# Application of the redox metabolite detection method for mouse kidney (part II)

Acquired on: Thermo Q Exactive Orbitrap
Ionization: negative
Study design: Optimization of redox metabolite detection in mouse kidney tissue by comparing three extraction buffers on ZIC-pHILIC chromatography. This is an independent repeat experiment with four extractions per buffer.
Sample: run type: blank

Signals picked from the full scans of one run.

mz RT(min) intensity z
355.878 15.78 2.8e4 -
260.880 15.78 2.8e4 -
256.846 15.78 2.7e4 -
265.164 15.78 2.6e4 -
93.018 15.78 2.5e4 -
169.087 15.81 5.7e4 -
114.020 15.81 4.2e4 -
352.858 15.81 4.1e4 -
116.080 15.81 3.2e4 -
292.891 15.81 3.0e4 -
392.835 15.81 2.9e4 -
159.066 15.81 2.7e4 -
228.205 15.81 2.6e4 -
127.076 15.83 4.8e4 -
195.910 15.83 3.8e4 -
85.012 15.83 3.8e4 -
235.904 15.83 3.2e4 -
304.861 15.83 3.1e4 -
221.182 15.83 3.1e4 -
370.844 15.83 3.1e4 -
291.894 15.83 2.9e4 -
96.960 15.83 2.5e4 -
232.937 15.83 2.5e4 -
269.249 15.83 2.4e4 -
147.030 15.86 4.9e4 -
352.894 15.86 3.9e4 -
213.186 15.86 3.8e4 -
122.025 15.86 3.3e4 -
264.908 15.86 2.9e4 -
259.921 15.86 2.8e4 -
342.873 15.86 2.6e4 -
256.902 15.86 2.5e4 -
221.155 15.86 2.4e4 -
370.853 15.86 2.4e4 -
234.932 15.88 4.0e4 -
169.098 15.88 3.7e4 -
297.153 15.88 3.5e4 -
316.882 15.88 3.1e4 -
282.911 15.88 3.1e4 -
337.868 15.88 2.9e4 -
122.033 15.88 2.9e4 -
350.839 15.88 2.9e4 -
255.901 15.88 2.8e4 -
240.888 15.88 2.7e4 -
146.025 15.91 3.2e4 -
273.890 15.91 3.0e4 -
254.912 15.91 2.6e4 -
170.028 15.93 4.2e4 -
460.844 15.93 3.7e4 -
234.158 15.93 3.0e4 -
207.139 15.93 2.7e4 -
115.004 15.96 4.4e4 -
168.949 15.96 3.5e4 -
370.844 15.96 2.8e4 -
223.134 15.96 2.7e4 -
322.862 15.96 2.6e4 -
330.860 15.96 2.4e4 -
162.894 15.98 4.1e4 -
241.145 15.98 4.0e4 -
75.045 16.01 5.5e4 -
179.056 16.01 4.4e4 -
113.061 16.01 4.0e4 -
182.010 16.01 3.9e4 -
137.024 16.01 3.4e4 -
259.920 16.01 3.2e4 -
339.200 16.01 3.2e4 -
520.810 16.01 3.2e4 -
166.023 16.03 5.2e4 -
160.949 16.03 4.5e4 -
291.894 16.03 3.7e4 -
137.941 16.03 3.7e4 -
155.071 16.03 3.3e4 -
370.854 16.03 3.1e4 -
134.985 16.03 3.1e4 -
235.904 16.03 2.8e4 -
292.192 16.03 2.6e4 -
172.142 16.03 2.6e4 -
297.153 16.05 2.5e4 -
160.936 16.06 5.4e4 -
434.844 16.06 4.8e4 -
148.962 16.06 4.1e4 -
220.147 16.06 4.0e4 -
156.952 16.06 3.0e4 -
233.924 16.06 2.8e4 -
299.888 16.06 2.8e4 -
200.174 16.06 2.6e4 -
354.905 16.06 2.6e4 -
273.890 16.08 2.6e4 -
114.020 16.08 4.7e4 -
197.903 16.08 4.4e4 -
221.182 16.08 3.6e4 -
127.040 16.08 3.3e4 -
116.080 16.08 2.9e4 -
93.019 16.08 2.9e4 -
107.050 16.08 2.9e4 -
274.888 16.08 2.7e4 -
432.899 16.08 2.5e4 -
194.082 16.11 4.4e4 -
147.030 16.11 4.2e4 -
117.056 16.11 4.1e4 -
297.917 16.11 4.1e4 -
134.961 16.11 3.4e4 -
256.916 16.11 3.4e4 -
339.201 16.11 3.3e4 -
156.940 16.11 3.0e4 -
352.870 16.11 3.0e4 -
344.823 16.11 2.6e4 -
377.861 16.11 2.4e4 -
122.033 16.13 4.6e4 -
240.888 16.13 4.0e4 -
103.040 16.13 3.5e4 -
312.902 16.13 3.4e4 -
476.807 16.13 2.9e4 -
143.035 16.13 2.8e4 -
348.844 16.13 2.6e4 -
394.863 16.13 2.6e4 -
259.921 16.13 2.5e4 -
292.891 16.13 2.5e4 -
145.123 16.16 3.8e4 -
280.207 16.16 3.0e4 -
392.835 16.16 2.8e4 -
378.858 16.16 2.5e4 -
176.942 16.18 4.8e4 -
183.103 16.18 4.0e4 -
348.862 16.18 3.6e4 -
155.072 16.18 3.5e4 -
213.186 16.18 2.9e4 -
227.072 16.18 2.7e4 -
291.895 16.18 2.6e4 -
265.164 16.18 2.6e4 -
249.171 16.18 2.5e4 -
172.886 16.21 5.1e4 -
322.863 16.21 4.0e4 -
141.092 16.21 3.7e4 -
113.061 16.21 3.5e4 -
134.986 16.21 2.8e4 -
262.153 16.21 2.8e4 -
223.076 16.21 2.6e4 -
282.911 16.21 2.5e4 -
212.879 16.23 4.1e4 -
297.153 16.23 3.0e4 -
377.860 16.23 2.9e4 -
287.880 16.23 2.7e4 -
102.056 16.23 2.7e4 -
168.961 16.26 3.8e4 -
235.954 16.26 3.1e4 -
200.958 16.26 3.1e4 -
207.139 16.26 2.8e4 -
354.922 16.26 2.7e4 -
378.858 16.26 2.5e4 -
223.134 16.28 2.6e4 -
352.895 16.28 3.7e4 -
111.020 16.28 2.5e4 -
131.071 16.31 4.2e4 -
99.045 16.31 3.6e4 -
235.904 16.31 3.4e4 -
163.077 16.31 3.2e4 -
72.993 16.31 3.0e4 -
162.894 16.31 2.9e4 -
199.098 16.31 2.6e4 -
266.929 16.31 2.5e4 -
161.009 16.31 2.4e4 -
176.895 16.33 4.5e4 -
156.955 16.33 4.4e4 -
92.022 16.33 4.4e4 -
146.025 16.33 4.1e4 -
137.941 16.33 3.4e4 -
197.903 16.33 3.2e4 -
227.071 16.33 3.2e4 -
238.128 16.33 2.9e4 -
185.118 16.33 2.5e4 -
223.028 16.36 5.8e4 -
164.940 16.36 4.7e4 -
127.076 16.36 4.1e4 -
110.025 16.36 3.9e4 -
182.010 16.36 3.6e4 -
213.186 16.36 3.0e4 -
254.926 16.36 2.4e4 -
194.896 16.38 4.7e4 -
157.051 16.38 4.2e4 -
92.025 16.38 2.7e4 -
310.902 16.38 2.5e4 -
185.082 16.41 4.7e4 -
150.002 16.41 4.0e4 -
197.958 16.41 3.4e4 -
248.927 16.41 3.0e4 -
85.013 16.41 3.0e4 -
292.891 16.41 2.9e4 -
316.883 16.41 2.9e4 -
299.887 16.43 3.6e4 -
160.949 16.43 3.5e4 -
356.875 16.43 3.2e4 -
141.056 16.43 2.9e4 -
332.863 16.43 2.7e4 -
200.958 16.46 4.1e4 -
172.917 16.46 3.9e4 -
111.009 16.46 3.7e4 -
156.940 16.46 3.2e4 -
319.900 16.46 2.7e4 -
213.143 16.46 2.6e4 -
